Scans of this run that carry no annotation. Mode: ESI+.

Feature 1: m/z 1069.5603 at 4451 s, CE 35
strong (>30%): 567.3168 979.0404 1032.9175
medium (5-30%): 991.7827 1011.5667

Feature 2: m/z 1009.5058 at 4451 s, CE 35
strong (>30%): 287.7020 351.6650 439.0691 641.8550 727.4910 863.7688

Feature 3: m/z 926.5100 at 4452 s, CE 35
strong (>30%): 424.3801 425.3740 550.2441 568.4313 570.2214 727.3901 728.1389
medium (5-30%): 356.7095 395.2759 423.2488 441.2305 444.3907 569.0377 582.6655 583.7299 584.3613 586.3084 600.6985 602.3923 726.0486 895.7891
weak (<5%): 585.0418 890.7612

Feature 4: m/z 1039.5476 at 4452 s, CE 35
strong (>30%): 819.0674 854.5557 997.7058
medium (5-30%): 1026.3774

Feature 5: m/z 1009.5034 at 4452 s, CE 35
strong (>30%): 523.0648 705.4095 760.6343
medium (5-30%): 327.7280

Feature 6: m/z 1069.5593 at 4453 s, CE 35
strong (>30%): 557.5369 669.2687 675.4541 722.4369
medium (5-30%): 567.3944 951.5868

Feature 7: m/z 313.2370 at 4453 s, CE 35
strong (>30%): 277.2616 295.1274
medium (5-30%): 227.1230
weak (<5%): 129.0565 167.1388 184.9702 191.0367 200.9824 209.1067 229.1859 237.0223 241.1703 255.0569 259.1193 271.1612 279.1164 281.2650 305.0070

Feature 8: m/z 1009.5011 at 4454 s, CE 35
strong (>30%): 360.0103 378.0556 423.4142 779.1665 863.4670 949.3894 991.6704
medium (5-30%): 437.0952 950.7715

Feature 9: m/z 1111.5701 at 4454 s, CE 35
strong (>30%): 449.6591 508.1295 628.3121 770.6326
medium (5-30%): 1092.9924

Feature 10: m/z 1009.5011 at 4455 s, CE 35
strong (>30%): 314.0767 410.1818 470.7959 552.3689 991.5970
medium (5-30%): 479.3041 523.8400 990.9773

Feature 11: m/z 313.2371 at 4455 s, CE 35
strong (>30%): 277.2285 295.1146
medium (5-30%): 227.0552
weak (<5%): 169.0789 173.0239 188.9056 191.1697 209.1331 225.1429 259.1507 271.8391

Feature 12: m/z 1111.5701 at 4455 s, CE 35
strong (>30%): 926.2111 949.9965 1094.5645
medium (5-30%): 627.2872

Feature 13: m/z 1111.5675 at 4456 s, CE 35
strong (>30%): 405.2521 587.1672 939.7258

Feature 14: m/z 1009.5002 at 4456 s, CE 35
strong (>30%): 757.2775 863.1163
medium (5-30%): 462.9633 832.7321 1003.2140

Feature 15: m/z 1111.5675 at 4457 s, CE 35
strong (>30%): 303.8127 750.9401 774.3875
medium (5-30%): 512.2256 690.2892 846.5096 1057.2205

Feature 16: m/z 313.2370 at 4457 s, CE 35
strong (>30%): 277.3120 295.1261
medium (5-30%): 227.0176
weak (<5%): 112.8403 171.0612 189.1488 201.0898 207.0555 209.0518 211.1441 239.1706 253.0863 259.2944 267.1229

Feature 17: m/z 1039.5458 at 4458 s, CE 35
strong (>30%): 354.7584 495.9545 1023.5164

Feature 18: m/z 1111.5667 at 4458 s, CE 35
strong (>30%): 406.5750 655.0795 762.3877 1093.3281

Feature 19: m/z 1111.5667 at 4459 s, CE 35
strong (>30%): 464.9861 583.8564 620.4930 696.7815 956.1799
medium (5-30%): 970.6631 1055.2030

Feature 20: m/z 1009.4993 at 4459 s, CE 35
strong (>30%): 432.7614 848.4827 880.8672

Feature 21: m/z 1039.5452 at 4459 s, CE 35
strong (>30%): 924.1793 955.3729 1020.5494 1023.7476

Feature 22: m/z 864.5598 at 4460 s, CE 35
strong (>30%): 606.4314 646.4799 706.3914 728.3878 746.4503 764.3321 846.5951
medium (5-30%): 688.5407 710.5644 810.5991 828.5175 845.9821
weak (<5%): 363.4314 392.3943 394.3397 552.6534 566.5349 627.8625 662.1697 699.6782 723.7211 724.4992 729.1713 765.0134 784.6588 787.7502 806.4108 830.5640 847.4954 861.8144

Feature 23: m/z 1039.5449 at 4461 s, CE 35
strong (>30%): 836.2108

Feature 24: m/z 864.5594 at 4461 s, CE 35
strong (>30%): 646.4116 728.5369 746.3937 764.4755 846.4541
medium (5-30%): 606.3159 706.5646 710.4300 724.3716 810.4189 828.4147
weak (<5%): 423.1403 519.5723 688.5328 732.8861 747.0200 785.1625 792.5390 825.7700 829.0339

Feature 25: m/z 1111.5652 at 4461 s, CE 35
strong (>30%): 909.0752 969.1569 977.3439 1069.4327 1077.3177 1080.2407
medium (5-30%): 530.2513 785.1003 910.6973 1071.5970

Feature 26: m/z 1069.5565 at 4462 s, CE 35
strong (>30%): 362.7739 984.5071 990.6239 1034.1436

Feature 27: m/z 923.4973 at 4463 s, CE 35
strong (>30%): 423.3628 567.0009 581.3352 725.1907
medium (5-30%): 365.4447 405.3070 441.0968 549.2054 585.1021 599.4218 742.8760 760.8347
weak (<5%): 261.2744 269.1883 451.4307 485.2593 563.3045 584.1503 617.4714 707.1324 743.6260 837.9825 886.7143 905.4688

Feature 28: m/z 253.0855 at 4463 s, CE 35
strong (>30%): 150.9519
medium (5-30%): 128.9503 167.1587 176.8848 185.0421 197.0816 198.1933 217.0900 225.2122 235.1725 238.1297 239.1876
weak (<5%): 103.0127 119.0878 124.9822 144.9200 147.1688 148.9230 152.0215 164.0880 164.9638 166.0639 168.0553 169.1379 174.8311 179.1286 181.1848 196.0978 199.2417 210.1294 211.0661

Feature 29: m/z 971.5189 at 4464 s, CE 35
strong (>30%): 788.8784 939.0701
medium (5-30%): 475.7803 633.2969 913.9279 953.1892

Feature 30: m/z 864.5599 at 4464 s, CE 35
strong (>30%): 646.4563 728.4033 746.3508 764.4483 828.5026 846.4333
medium (5-30%): 606.4518 688.3941 706.0256 706.7505 724.4596 810.4954
weak (<5%): 410.1637 413.4923 430.2712 534.3904 565.7031 692.3050 710.3777 714.2422 729.6537 741.4606 746.9648 757.5676 792.7067 808.1499 818.4077 820.9085 847.0535

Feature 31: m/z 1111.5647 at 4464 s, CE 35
strong (>30%): 802.7799 915.8809

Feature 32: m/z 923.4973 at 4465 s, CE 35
strong (>30%): 423.4531 567.0341 581.3831 725.2150
medium (5-30%): 405.3678 441.2480 549.1683 584.6304 585.2551 599.4262 743.2189
weak (<5%): 299.3111 363.3676 365.4256 393.2396 419.3218 422.7834 435.7503 617.4362 707.3058 742.5987 760.6791 761.4557 887.1182

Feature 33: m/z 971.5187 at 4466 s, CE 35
strong (>30%): 468.9722 581.3623 644.8817 825.1678 891.8696 897.3185
medium (5-30%): 393.4277 402.3915 423.2559 511.5934 660.5782 675.3406 783.7123 834.4195 876.8431 925.0803 935.5638 938.5611 952.6605

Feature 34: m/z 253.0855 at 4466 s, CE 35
strong (>30%): 150.9988
medium (5-30%): 129.0154 225.0634 235.1792 238.1864
weak (<5%): 102.9641 120.9347 127.0860 129.9707 137.0609 151.9415 157.0809 161.0899 164.9888 167.1359 169.0204 175.0275 179.1686 182.1134 184.9987 195.1619 198.1849 211.0759 217.0250 225.9296 239.2116

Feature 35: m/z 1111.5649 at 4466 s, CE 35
strong (>30%): 715.6097 982.4590 1015.4355 1091.2800
medium (5-30%): 859.8721

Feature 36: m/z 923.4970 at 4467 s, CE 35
strong (>30%): 423.4496 567.0659 581.3511 725.2529
medium (5-30%): 365.2021 405.3683 422.8491 549.1145 563.3737 585.3275 599.3263 742.9498 760.7447
weak (<5%): 267.1613 293.2050 306.0066 407.4738 418.1199 440.8602 441.4863 487.2087 509.0756 537.2044 547.6292 566.2661 583.1736 584.6573 599.9722 612.8013 617.7988 651.3653 742.1017 743.8354 887.5058 905.1882

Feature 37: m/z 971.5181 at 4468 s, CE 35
strong (>30%): 423.3327 443.0593 469.4356 581.2974 605.7145 825.1861 952.2962
medium (5-30%): 323.1513 426.9330 451.7117 525.2247 548.5527 598.5618 599.6325 626.9376 644.3568 645.1205 665.6373 677.9182 726.4211 887.9293 965.5090

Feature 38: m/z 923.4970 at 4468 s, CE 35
strong (>30%): 424.4692 567.1019 568.0085 581.4074 582.3810 725.0090 726.2292
medium (5-30%): 365.1024 405.2949 406.2778 422.8680 441.1237 442.1546 566.4040 585.1238 586.2377 599.4950 600.3528 742.9467 743.9400 861.7880 906.1726 906.8268 907.8161
weak (<5%): 286.1950 323.1886 344.1388 366.3226 437.6982 550.3188 564.6736 613.2812 708.5652 761.3149 877.9361 914.0740

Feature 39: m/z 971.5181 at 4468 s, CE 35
strong (>30%): 581.3387 645.1067 646.4471 824.3550 827.9738 898.2870 928.1633
medium (5-30%): 423.1696 477.3340 519.3859 826.6016 831.3602

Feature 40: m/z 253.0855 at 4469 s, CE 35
strong (>30%): 151.0551 225.1685
medium (5-30%): 197.1536 217.1579 235.1929 238.0856 239.2223
weak (<5%): 129.1487 134.0699 139.1490 149.1574 152.0635 154.8478 165.0489 168.9843 183.1964 190.0085 194.9138 207.2038 210.8723 212.9541 226.2054 251.1866

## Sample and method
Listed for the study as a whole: food metagenome, blank sample
MS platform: LTQ-FT (Thermo Fisher Scientific)
Sample: food: Tofu; organism: food metagenome
Project: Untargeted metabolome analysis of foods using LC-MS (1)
